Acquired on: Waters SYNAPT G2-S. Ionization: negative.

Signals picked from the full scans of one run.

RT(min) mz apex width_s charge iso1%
13.81 532.865 3.0e2 14 - -
13.81 420.906 2.5e2 8 - -
13.82 398.867 5.4e2 13 - -
13.82 275.885 3.2e2 6 - -
13.82 434.906 3.0e2 9 - -
13.84 518.870 1.1e3 9 - -
13.84 99.926 4.7e2 15 - -
13.84 154.947 3.9e2 12 - -
13.84 156.894 3.3e2 16 - -
13.84 738.802 2.8e2 14 - -
13.84 806.781 2.6e2 9 - -
13.84 600.853 2.4e2 7 - -
13.86 654.843 4.4e2 10 - -
13.86 428.899 2.6e2 9 - -
13.87 450.882 9.5e2 14 - -
13.87 218.982 3.8e2 11 - -
13.87 117.929 3.7e2 12 - -
13.87 243.947 3.7e2 11 - -
13.87 366.930 3.0e2 10 - -
13.87 172.887 2.5e2 11 - -
13.87 596.804 2.4e2 6 - -
13.87 159.894 2.3e2 11 - -
13.89 268.868 7.2e2 12 - -
13.89 586.857 5.9e2 22 - -
13.89 512.853 5.0e2 10 - -
13.89 272.882 3.1e2 11 - -
13.89 284.932 2.3e2 11 - -
13.89 216.945 2.2e2 7 - -
13.89 321.860 2.1e2 10 - -
13.91 382.895 6.1e2 12 - -
13.91 404.842 4.4e2 17 - -
13.91 648.826 4.0e2 9 - -
13.91 468.854 3.3e2 12 - -
13.91 466.855 2.9e2 10 - -
13.91 528.854 2.2e2 10 - -
13.94 360.912 6.7e2 12 - -
13.94 580.840 4.8e2 11 - -
13.94 178.933 4.5e2 14 - -
13.94 160.893 3.6e2 19 - -
13.94 350.883 2.4e2 12 - -
